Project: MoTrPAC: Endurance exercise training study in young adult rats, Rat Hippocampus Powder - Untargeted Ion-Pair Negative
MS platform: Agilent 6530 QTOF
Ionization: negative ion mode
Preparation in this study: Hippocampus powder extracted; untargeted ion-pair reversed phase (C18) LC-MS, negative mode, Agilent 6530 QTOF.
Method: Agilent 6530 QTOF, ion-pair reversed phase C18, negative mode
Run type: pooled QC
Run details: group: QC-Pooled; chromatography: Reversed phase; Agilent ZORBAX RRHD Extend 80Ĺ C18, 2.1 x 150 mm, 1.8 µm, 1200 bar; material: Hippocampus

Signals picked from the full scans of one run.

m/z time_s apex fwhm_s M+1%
461.987 330 2.5e3 8 29
859.078 330 2.3e3 6 -
1139.137 330 2.1e3 4 28
645.051 330 2.1e3 6 -
1133.121 330 2.0e3 5 42
1155.101 330 1.8e3 4 -
877.047 330 1.7e3 4 -
1149.093 330 1.4e3 5 35
741.078 330 1.2e3 8 -
603.005 330 1.2e3 5 -
182.013 331 2.1e3 5 -
896.023 331 1.7e3 5 54
758.014 331 1.4e3 6 -
536.139 331 1.2e3 8 -
483.968 331 1.0e3 9 -
752.086 331 1.0e3 5 -
578.124 332 2.1e3 6 -
281.081 332 1.6e3 6 -
507.044 332 1.1e3 8 -
99.926 332 1.0e3 10 -
102.976 333 2.7e3 6 -
445.990 333 1.3e3 7 -
517.977 334 1.5e3 6 -
251.052 334 1.4e3 11 -
435.959 336 2.8e3 7 -
449.974 336 9.7e2 7 -
347.025 337 1.2e3 10 -
496.025 337 1.1e3 5 -
99.009 338 2.5e3 9 -
210.044 338 1.5e3 7 -
447.961 338 1.2e3 4 -
509.037 338 1.0e3 9 -
262.094 339 2.7e3 6 -
189.004 339 2.7e3 7 -
525.042 339 1.6e3 9 -
690.021 339 1.5e3 7 37
165.040 339 1.4e3 7 -
668.102 339 1.3e3 7 -
591.102 339 9.8e2 4 -
523.029 340 3.5e3 7 32
175.025 340 3.3e3 7 -
142.999 340 3.2e3 9 -
112.989 340 2.9e3 7 -
598.099 340 2.1e3 6 38
111.009 340 1.8e3 6 -
509.155 340 1.7e3 10 50
689.017 340 1.6e3 8 -
117.019 340 1.5e3 6 -
782.093 340 1.1e3 8 -
584.102 340 1.1e3 5 -
1109.304 341 2.0e3 6 47
146.045 341 1.2e3 4 -
516.006 341 1.1e3 7 -
843.038 341 1.0e3 5 -
522.086 341 9.9e2 5 -
89.025 342 1.3e3 6 -
327.113 342 1.3e3 9 -
538.018 342 1.3e3 8 -
738.201 343 2.9e3 6 -
439.044 343 2.5e3 11 31
417.948 343 1.2e3 10 -
462.032 343 1.1e3 9 -
645.122 344 1.7e3 6 -
508.107 344 1.4e3 5 -
241.012 345 1.8e3 4 -
467.039 345 1.1e3 9 -
529.039 346 1.4e3 4 -
1024.981 346 9.8e2 8 -
663.132 347 2.4e3 6 23
405.029 347 1.4e3 6 -
610.236 348 2.1e3 4 -
441.050 348 1.9e3 4 -
423.040 348 1.8e3 4 33
505.137 348 1.5e3 5 -
471.104 348 1.4e3 8 -
681.142 348 1.4e3 5 44
196.029 348 1.2e3 7 -
102.976 349 4.1e3 6 -
1023.979 349 4.0e3 7 -
57.035 349 3.9e3 6 -
592.224 349 3.8e3 4 33
522.107 349 3.0e3 4 -
483.981 349 2.4e3 5 35
540.118 349 2.3e3 4 -
465.970 349 2.3e3 7 29
1135.332 349 2.1e3 7 68
59.015 350 2.1e3 7 -
455.082 350 1.3e3 3 -
163.025 351 3.0e3 6 -
1084.026 351 2.4e3 6 -
314.019 351 1.9e3 5 -
550.117 351 1.8e3 7 -
624.014 351 1.7e3 4 -
1112.022 351 1.6e3 9 36
119.035 351 1.3e3 5 -
1130.031 351 1.3e3 8 53
443.812 352 4.1e3 3 -
888.631 352 4.0e3 4 -
680.045 352 3.7e3 6 22
504.052 352 3.0e3 4 -
